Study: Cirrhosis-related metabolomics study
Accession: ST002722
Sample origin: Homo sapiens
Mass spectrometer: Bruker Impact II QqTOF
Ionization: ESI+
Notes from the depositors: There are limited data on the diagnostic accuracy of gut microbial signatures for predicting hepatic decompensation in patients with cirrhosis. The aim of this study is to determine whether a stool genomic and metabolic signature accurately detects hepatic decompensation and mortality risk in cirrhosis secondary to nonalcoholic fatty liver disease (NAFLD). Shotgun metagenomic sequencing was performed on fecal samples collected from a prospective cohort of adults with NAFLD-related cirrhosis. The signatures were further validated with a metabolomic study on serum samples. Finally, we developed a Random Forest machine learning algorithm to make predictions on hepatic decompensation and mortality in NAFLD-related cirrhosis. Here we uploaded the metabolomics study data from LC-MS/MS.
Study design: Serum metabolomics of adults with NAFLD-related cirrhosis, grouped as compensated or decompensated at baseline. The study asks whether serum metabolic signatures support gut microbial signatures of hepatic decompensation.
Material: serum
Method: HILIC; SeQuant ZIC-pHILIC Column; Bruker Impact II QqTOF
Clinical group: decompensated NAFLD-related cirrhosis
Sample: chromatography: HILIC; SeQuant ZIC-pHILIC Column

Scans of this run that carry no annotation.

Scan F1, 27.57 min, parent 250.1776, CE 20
strong (>30%): 250.178 149.022

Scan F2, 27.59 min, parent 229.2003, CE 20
strong (>30%): 95.086 109.101 81.070 67.054 83.086
medium (5-30%): 175.147 69.070 97.102 193.158 133.101 93.070 121.101 85.064 151.149 137.096 119.086

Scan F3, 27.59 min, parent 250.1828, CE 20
strong (>30%): 149.022

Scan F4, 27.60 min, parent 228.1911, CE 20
strong (>30%): 95.086 109.101 67.054 83.085 81.070
medium (5-30%): 97.101 69.070 175.148 111.081 193.159 71.050 133.102 93.070 96.088 119.086 211.172 228.195

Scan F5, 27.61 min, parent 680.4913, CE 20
strong (>30%): 663.454 664.460
medium (5-30%): 607.393 665.454

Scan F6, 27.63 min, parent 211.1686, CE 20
strong (>30%): 95.085

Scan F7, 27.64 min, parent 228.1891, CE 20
strong (>30%): 95.086 109.101 81.070 67.054
medium (5-30%): 83.086 69.070 97.101 175.148 193.159 85.065 93.071 211.169 97.065 91.055 111.080 79.054 105.033 123.116 71.050

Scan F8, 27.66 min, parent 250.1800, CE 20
strong (>30%): 250.178 149.022

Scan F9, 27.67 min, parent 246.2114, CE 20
strong (>30%): 70.065

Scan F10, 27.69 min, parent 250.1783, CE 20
strong (>30%): 250.178 149.023

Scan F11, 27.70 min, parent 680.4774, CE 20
strong (>30%): 663.458 664.459 607.385

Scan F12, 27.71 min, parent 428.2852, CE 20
strong (>30%): 313.274 393.238 155.010

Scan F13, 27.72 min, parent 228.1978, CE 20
strong (>30%): 95.086 81.070 109.101 83.086 67.054
medium (5-30%): 69.070 97.101 175.148 123.116 193.159 93.069 151.147 79.054 111.080

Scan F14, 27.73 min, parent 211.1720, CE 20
strong (>30%): 95.085

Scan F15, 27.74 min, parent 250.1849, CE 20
strong (>30%): 149.023

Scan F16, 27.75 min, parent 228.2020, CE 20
strong (>30%): 95.086 109.101 81.070 67.055 83.086
medium (5-30%): 69.070 97.101 175.149 193.159 93.070 211.169 123.117 111.080 96.089 137.097 151.147 97.065 133.100

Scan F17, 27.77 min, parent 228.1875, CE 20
strong (>30%): 95.085 81.069 109.101 67.054 83.085
medium (5-30%): 69.070 97.101 175.147 193.157 93.069 151.148 85.065 211.168 123.117 119.086 133.101 111.080 97.064

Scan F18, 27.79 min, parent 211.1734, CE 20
strong (>30%): 95.086 81.070

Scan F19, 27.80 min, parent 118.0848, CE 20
strong (>30%): 118.087 72.081

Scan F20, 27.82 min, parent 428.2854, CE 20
strong (>30%): 313.272 393.240 155.010
medium (5-30%): 314.277 394.241

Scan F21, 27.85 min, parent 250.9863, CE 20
strong (>30%): 250.178

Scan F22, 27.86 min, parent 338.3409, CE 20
strong (>30%): 338.341

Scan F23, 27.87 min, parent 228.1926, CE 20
strong (>30%): 95.086 109.101 81.070 83.085 67.054
medium (5-30%): 97.101 175.148 69.070 123.117 133.101 193.158 93.069 111.080 71.050 151.147 119.086 105.070 211.170

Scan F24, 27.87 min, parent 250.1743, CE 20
strong (>30%): 250.177

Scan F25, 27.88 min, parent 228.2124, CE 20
strong (>30%): 95.085 109.101 67.054 83.085 81.070
medium (5-30%): 69.070 175.148 97.101 193.158 119.085 85.065 93.070 151.148 111.080 211.169 123.117 71.050

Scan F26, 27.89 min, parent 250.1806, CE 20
strong (>30%): 250.176

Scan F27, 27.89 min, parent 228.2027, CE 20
strong (>30%): 95.086 81.070 109.102 67.054
medium (5-30%): 83.085 175.146 97.102 69.069 151.147 79.054 111.080 133.101 193.159 123.117 96.088 211.172 93.071 105.071 85.064

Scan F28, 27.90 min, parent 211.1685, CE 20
strong (>30%): 95.086

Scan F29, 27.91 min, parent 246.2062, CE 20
strong (>30%): 246.205

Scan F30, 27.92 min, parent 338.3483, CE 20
strong (>30%): 338.342

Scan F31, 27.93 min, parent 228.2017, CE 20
strong (>30%): 95.086 109.101 83.086 81.070 67.055
medium (5-30%): 97.101 175.149 69.070 193.159 93.070 111.080 123.117 119.086 96.090 133.100 71.049 137.096 211.168 149.132

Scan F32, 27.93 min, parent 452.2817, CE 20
strong (>30%): 337.273 417.242 419.257 339.287 155.009 263.236

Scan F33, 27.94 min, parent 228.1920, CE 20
strong (>30%): 95.086 109.101 67.054 81.070 83.086
medium (5-30%): 97.101 175.148 69.070 193.159 93.070 85.065 133.101 151.148 211.169 107.085 123.117

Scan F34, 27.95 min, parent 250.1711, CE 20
strong (>30%): 250.179

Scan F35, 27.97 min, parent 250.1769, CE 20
strong (>30%): 250.178

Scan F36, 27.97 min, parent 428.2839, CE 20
strong (>30%): 313.274 393.241 155.011
medium (5-30%): 314.276

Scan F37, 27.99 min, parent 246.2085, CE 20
strong (>30%): 246.207

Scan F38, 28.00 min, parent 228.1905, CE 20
strong (>30%): 95.086 81.070 109.101 67.054 97.101
medium (5-30%): 83.086 69.070 175.148 93.070 193.157 133.102 211.169 107.086 111.080 119.086 151.148 85.065 97.064

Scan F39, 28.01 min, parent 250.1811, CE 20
strong (>30%): 250.176

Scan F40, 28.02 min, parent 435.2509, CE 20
strong (>30%): 433.237

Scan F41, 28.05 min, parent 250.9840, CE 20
strong (>30%): 149.023

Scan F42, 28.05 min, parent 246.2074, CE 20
strong (>30%): 246.204

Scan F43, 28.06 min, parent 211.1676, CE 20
strong (>30%): 95.085

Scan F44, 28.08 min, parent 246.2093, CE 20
strong (>30%): 246.207

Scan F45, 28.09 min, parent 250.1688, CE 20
strong (>30%): 149.023

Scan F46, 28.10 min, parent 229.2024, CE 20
strong (>30%): 95.086 109.101 81.070 67.054 83.085
medium (5-30%): 175.147 97.101 123.116 69.070 133.101 193.159 111.081 119.085 93.070 107.085

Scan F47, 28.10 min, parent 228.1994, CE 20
strong (>30%): 95.085 109.101 67.055 83.086 81.070
medium (5-30%): 175.147 69.070 97.101 193.158 111.080 211.168 123.118 93.070 107.086 176.151 84.089 119.085 133.101 96.088 151.149

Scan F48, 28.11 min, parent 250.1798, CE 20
strong (>30%): 250.179

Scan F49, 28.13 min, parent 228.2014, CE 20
strong (>30%): 95.086 109.101 81.070 67.054 83.086
medium (5-30%): 97.102 175.147 69.070 93.070 193.158 111.080 85.066 107.086 119.085 211.165 97.064 123.117 96.089 133.101 151.148

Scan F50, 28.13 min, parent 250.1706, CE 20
strong (>30%): 250.177

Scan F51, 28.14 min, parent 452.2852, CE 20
strong (>30%): 155.009 339.291 337.276 419.254 417.241 263.238 98.984 173.022
medium (5-30%): 95.085

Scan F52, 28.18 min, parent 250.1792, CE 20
strong (>30%): 250.177

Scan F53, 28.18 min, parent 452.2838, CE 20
strong (>30%): 337.272 339.289 155.010 417.243 419.256 263.237 98.984 265.253
medium (5-30%): 95.086 338.277 245.224 173.021 109.100

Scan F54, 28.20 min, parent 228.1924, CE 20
strong (>30%): 95.085 109.101 81.070 67.054 83.085
medium (5-30%): 97.101 69.070 175.148 93.070 193.157 79.054 111.081 123.116 119.086 151.146 211.170

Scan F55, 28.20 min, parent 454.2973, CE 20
strong (>30%): 155.009 337.276 419.254 339.289 98.984 417.238
medium (5-30%): 263.236

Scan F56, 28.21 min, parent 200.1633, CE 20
strong (>30%): 95.085

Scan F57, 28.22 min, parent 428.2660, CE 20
strong (>30%): 393.239 313.274 155.010
medium (5-30%): 394.240 314.278

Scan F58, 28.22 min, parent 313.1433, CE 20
strong (>30%): 91.054

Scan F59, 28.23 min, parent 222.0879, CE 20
strong (>30%): 149.022

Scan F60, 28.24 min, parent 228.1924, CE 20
strong (>30%): 95.085 67.054 109.101 81.069 97.101 83.086
medium (5-30%): 175.147 69.070 193.158 123.117 107.085 85.064 111.081 110.104 119.085 151.146 211.169

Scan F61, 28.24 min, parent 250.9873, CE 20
strong (>30%): 241.986

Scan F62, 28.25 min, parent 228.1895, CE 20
strong (>30%): 95.085 109.101 67.054 81.070
medium (5-30%): 83.086 69.070 97.101 175.147 96.089 123.116 93.070 133.101 151.148 211.169 193.157 111.080 119.085 97.064 111.117 129.090

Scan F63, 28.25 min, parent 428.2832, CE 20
strong (>30%): 313.274 393.240 155.009
medium (5-30%): 394.246 98.984
